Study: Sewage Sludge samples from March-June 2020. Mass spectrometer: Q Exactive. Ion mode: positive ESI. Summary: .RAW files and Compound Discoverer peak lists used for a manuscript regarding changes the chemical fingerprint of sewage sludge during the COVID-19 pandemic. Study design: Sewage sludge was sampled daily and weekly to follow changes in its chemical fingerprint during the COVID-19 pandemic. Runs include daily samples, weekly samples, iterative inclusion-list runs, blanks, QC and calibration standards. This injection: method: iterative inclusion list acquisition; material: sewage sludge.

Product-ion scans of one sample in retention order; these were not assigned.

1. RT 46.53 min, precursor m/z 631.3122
m/z 61.0178 intensiteit 0.05, m/z 64.9894 intensiteit 0.04, m/z 83.0109 intensiteit 0.20, m/z 179.1038 intensiteit 0.07, m/z 194.1279 intensiteit 0.15, m/z 225.0925 intensiteit 0.28, m/z 249.8235 intensiteit 0.05, m/z 280.1886 intensiteit 0.05, m/z 285.1122 intensiteit 0.11, m/z 466.1849 intensiteit 0.07, m/z 631.3121 intensiteit 1.00

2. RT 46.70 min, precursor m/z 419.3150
m/z 57.0709 intensiteit 0.59, m/z 71.0863 intensiteit 0.87, m/z 75.0070 intensiteit 0.05, m/z 85.1018 intensiteit 0.40, m/z 92.0102 intensiteit 0.08, m/z 127.1480 intensiteit 0.07, m/z 149.0233 intensiteit 1.00, m/z 379.3175 intensiteit 0.05

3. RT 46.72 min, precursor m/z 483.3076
m/z 54.9904 intensiteit 0.08, m/z 57.0704 intensiteit 0.09, m/z 69.0711 intensiteit 0.09, m/z 92.0132 intensiteit 0.15, m/z 123.9237 intensiteit 0.09, m/z 188.1900 intensiteit 0.08, m/z 195.1357 intensiteit 0.12, m/z 234.0153 intensiteit 0.09, m/z 329.1723 intensiteit 0.39, m/z 483.3015 intensiteit 1.00

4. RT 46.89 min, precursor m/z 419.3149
m/z 56.9509 intensiteit 0.05, m/z 57.0708 intensiteit 0.64, m/z 61.0731 intensiteit 0.04, m/z 68.9518 intensiteit 0.05, m/z 71.0863 intensiteit 1.00, m/z 85.1019 intensiteit 0.45, m/z 92.0135 intensiteit 0.08, m/z 149.0231 intensiteit 0.82, m/z 195.1225 intensiteit 0.06

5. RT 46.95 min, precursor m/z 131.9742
m/z 60.8941 intensiteit 0.05, m/z 62.9299 intensiteit 0.77, m/z 73.0874 intensiteit 0.05, m/z 83.0691 intensiteit 0.05, m/z 86.0971 intensiteit 0.14, m/z 88.0049 intensiteit 0.23, m/z 88.8936 intensiteit 0.07, m/z 89.0025 intensiteit 0.11, m/z 90.9036 intensiteit 0.08, m/z 97.0101 intensiteit 0.65, m/z 98.0077 intensiteit 0.39, m/z 100.0243 intensiteit 0.07, m/z 106.0152 intensiteit 0.12, m/z 115.9645 intensiteit 0.20, m/z 116.9722 intensiteit 0.08, m/z 120.9780 intensiteit 0.06, m/z 121.9662 intensiteit 1.00

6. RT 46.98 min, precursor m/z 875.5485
m/z 63.0455 intensiteit 0.03, m/z 92.0117 intensiteit 0.09, m/z 317.0841 intensiteit 0.15, m/z 429.2095 intensiteit 1.00, m/z 429.2683 intensiteit 0.05, m/z 469.3278 intensiteit 0.47, m/z 597.1918 intensiteit 0.03

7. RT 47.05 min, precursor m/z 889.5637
m/z 65.9993 intensiteit 0.04, m/z 137.8936 intensiteit 0.05, m/z 317.0859 intensiteit 0.15, m/z 429.2098 intensiteit 1.00, m/z 430.1241 intensiteit 0.06, m/z 483.3466 intensiteit 0.46

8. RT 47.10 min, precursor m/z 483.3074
m/z 85.0653 intensiteit 0.09, m/z 155.1425 intensiteit 0.13, m/z 289.9602 intensiteit 0.08, m/z 329.1729 intensiteit 0.41, m/z 331.2175 intensiteit 0.09, m/z 454.9966 intensiteit 0.08, m/z 483.3028 intensiteit 1.00

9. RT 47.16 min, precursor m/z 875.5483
m/z 317.0848 intensiteit 0.18, m/z 429.2099 intensiteit 1.00, m/z 469.3284 intensiteit 0.44

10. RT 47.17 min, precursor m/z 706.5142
m/z 140.8247 intensiteit 0.07, m/z 162.0987 intensiteit 0.07, m/z 414.5028 intensiteit 0.11, m/z 681.8643 intensiteit 0.12, m/z 706.5143 intensiteit 1.00

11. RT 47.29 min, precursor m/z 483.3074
m/z 60.0519 intensiteit 0.09, m/z 66.0232 intensiteit 0.10, m/z 76.0362 intensiteit 0.10, m/z 95.0745 intensiteit 0.09, m/z 155.1429 intensiteit 0.13, m/z 171.0060 intensiteit 0.11, m/z 329.1724 intensiteit 0.41, m/z 483.3017 intensiteit 1.00

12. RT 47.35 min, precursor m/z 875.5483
m/z 204.9610 intensiteit 0.04, m/z 206.2520 intensiteit 0.03, m/z 231.2505 intensiteit 0.03, m/z 317.0833 intensiteit 0.20, m/z 386.1329 intensiteit 0.03, m/z 429.2099 intensiteit 1.00, m/z 429.2612 intensiteit 0.03, m/z 469.3287 intensiteit 0.46, m/z 530.7067 intensiteit 0.03, m/z 645.8955 intensiteit 0.03

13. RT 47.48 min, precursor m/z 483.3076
m/z 50.0447 intensiteit 0.19, m/z 155.1431 intensiteit 0.49, m/z 329.1714 intensiteit 1.00, m/z 431.1433 intensiteit 0.24

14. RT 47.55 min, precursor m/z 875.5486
m/z 87.0195 intensiteit 0.03, m/z 87.0254 intensiteit 0.02, m/z 317.0845 intensiteit 0.15, m/z 429.2099 intensiteit 1.00, m/z 434.1841 intensiteit 0.03, m/z 469.3287 intensiteit 0.44, m/z 681.8718 intensiteit 0.03, m/z 705.2932 intensiteit 0.03

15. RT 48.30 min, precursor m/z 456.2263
m/z 53.0030 intensiteit 0.02, m/z 57.0708 intensiteit 0.31, m/z 71.0863 intensiteit 0.31, m/z 78.9676 intensiteit 0.03, m/z 105.0008 intensiteit 0.10, m/z 138.9340 intensiteit 0.73, m/z 156.9456 intensiteit 0.02, m/z 168.9444 intensiteit 0.73, m/z 196.9394 intensiteit 0.03, m/z 214.9498 intensiteit 1.00, m/z 327.0737 intensiteit 0.12, m/z 439.1999 intensiteit 0.04

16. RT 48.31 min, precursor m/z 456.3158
m/z 57.0708 intensiteit 0.36, m/z 71.0863 intensiteit 0.38, m/z 78.0237 intensiteit 0.03, m/z 78.9676 intensiteit 0.03, m/z 105.0009 intensiteit 0.09, m/z 138.9338 intensiteit 0.79, m/z 156.9448 intensiteit 0.03, m/z 168.9443 intensiteit 0.90, m/z 196.9405 intensiteit 0.04, m/z 214.9497 intensiteit 1.00, m/z 214.9706 intensiteit 0.04, m/z 327.0758 intensiteit 0.10, m/z 348.7340 intensiteit 0.03, m/z 374.3954 intensiteit 0.03, m/z 456.3166 intensiteit 0.21

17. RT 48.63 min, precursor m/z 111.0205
m/z 78.9951 intensiteit 0.03, m/z 88.0048 intensiteit 0.50, m/z 92.0119 intensiteit 0.03, m/z 97.0100 intensiteit 1.00, m/z 98.1171 intensiteit 0.02, m/z 98.9626 intensiteit 0.02, m/z 102.9562 intensiteit 0.02, m/z 106.0152 intensiteit 0.20, m/z 111.0207 intensiteit 0.06

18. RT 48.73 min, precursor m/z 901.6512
m/z 69.8886 intensiteit 0.06, m/z 92.0091 intensiteit 0.09, m/z 92.0141 intensiteit 0.13, m/z 455.3127 intensiteit 0.87, m/z 469.3278 intensiteit 1.00, m/z 610.3197 intensiteit 0.07, m/z 681.8196 intensiteit 0.08

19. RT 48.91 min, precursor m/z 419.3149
m/z 57.0708 intensiteit 0.71, m/z 71.0863 intensiteit 0.93, m/z 73.0600 intensiteit 0.05, m/z 85.1017 intensiteit 0.48, m/z 149.0233 intensiteit 1.00, m/z 275.9190 intensiteit 0.06, m/z 302.7979 intensiteit 0.08

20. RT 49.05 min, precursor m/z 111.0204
m/z 78.9952 intensiteit 0.02, m/z 78.9996 intensiteit 0.02, m/z 88.0048 intensiteit 0.54, m/z 97.0100 intensiteit 1.00, m/z 106.0151 intensiteit 0.21, m/z 111.0209 intensiteit 0.06

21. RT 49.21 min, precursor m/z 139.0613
m/z 51.9078 intensiteit 0.04, m/z 55.0700 intensiteit 0.04, m/z 57.9357 intensiteit 0.22, m/z 69.0456 intensiteit 0.69, m/z 98.9617 intensiteit 0.05, m/z 111.0668 intensiteit 0.08, m/z 115.9646 intensiteit 0.27, m/z 116.9722 intensiteit 0.97, m/z 121.0398 intensiteit 0.08, m/z 139.0615 intensiteit 1.00

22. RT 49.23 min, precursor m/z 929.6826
m/z 86.9693 intensiteit 0.05, m/z 469.2687 intensiteit 0.10, m/z 469.3280 intensiteit 0.99, m/z 483.3450 intensiteit 1.00, m/z 681.8547 intensiteit 0.07

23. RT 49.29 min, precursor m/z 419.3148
m/z 53.0033 intensiteit 0.05, m/z 57.0708 intensiteit 0.69, m/z 66.8932 intensiteit 0.05, m/z 71.0864 intensiteit 0.97, m/z 75.9701 intensiteit 0.07, m/z 85.1019 intensiteit 0.48, m/z 149.0233 intensiteit 1.00, m/z 165.8463 intensiteit 0.06, m/z 331.3192 intensiteit 0.07

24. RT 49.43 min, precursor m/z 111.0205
m/z 78.9948 intensiteit 0.03, m/z 88.0048 intensiteit 0.65, m/z 97.0100 intensiteit 1.00, m/z 106.0152 intensiteit 0.16, m/z 111.0209 intensiteit 0.09

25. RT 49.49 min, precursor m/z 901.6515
m/z 64.9046 intensiteit 0.05, m/z 92.0089 intensiteit 0.08, m/z 92.0141 intensiteit 0.12, m/z 179.8730 intensiteit 0.06, m/z 195.9822 intensiteit 0.06, m/z 374.2544 intensiteit 0.06, m/z 455.3123 intensiteit 0.93, m/z 469.3289 intensiteit 1.00, m/z 483.3437 intensiteit 0.09, m/z 510.2460 intensiteit 0.06, m/z 534.5177 intensiteit 0.06, m/z 681.8497 intensiteit 0.08

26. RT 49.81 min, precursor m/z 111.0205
m/z 78.9950 intensiteit 0.04, m/z 88.0048 intensiteit 0.58, m/z 92.0129 intensiteit 0.03, m/z 97.0099 intensiteit 1.00, m/z 106.0151 intensiteit 0.16, m/z 111.0209 intensiteit 0.05

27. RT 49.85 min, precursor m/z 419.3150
m/z 53.0032 intensiteit 0.02, m/z 57.0708 intensiteit 0.63, m/z 71.0863 intensiteit 1.00, m/z 85.1018 intensiteit 0.42, m/z 127.1483 intensiteit 0.04, m/z 149.0233 intensiteit 0.97, m/z 167.0339 intensiteit 0.05, m/z 293.1734 intensiteit 0.03

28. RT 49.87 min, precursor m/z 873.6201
m/z 92.0077 intensiteit 0.05, m/z 92.0131 intensiteit 0.08, m/z 104.8489 intensiteit 0.04, m/z 169.0444 intensiteit 0.03, m/z 199.8098 intensiteit 0.04, m/z 349.6975 intensiteit 0.03, m/z 427.2816 intensiteit 0.81, m/z 441.2960 intensiteit 0.14, m/z 455.3113 intensiteit 0.13, m/z 469.2613 intensiteit 0.05, m/z 469.3283 intensiteit 1.00

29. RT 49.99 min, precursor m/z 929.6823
m/z 92.9197 intensiteit 0.04, m/z 469.2618 intensiteit 0.05, m/z 469.3278 intensiteit 1.00, m/z 483.3444 intensiteit 0.97, m/z 503.2898 intensiteit 0.05, m/z 510.2269 intensiteit 0.05, m/z 511.3763 intensiteit 0.11, m/z 561.0612 intensiteit 0.05, m/z 681.8583 intensiteit 0.06

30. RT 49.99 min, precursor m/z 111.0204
m/z 78.9949 intensiteit 0.05, m/z 78.9995 intensiteit 0.03, m/z 88.0048 intensiteit 0.53, m/z 92.0101 intensiteit 0.02, m/z 97.0099 intensiteit 1.00, m/z 106.0151 intensiteit 0.19, m/z 111.0210 intensiteit 0.05
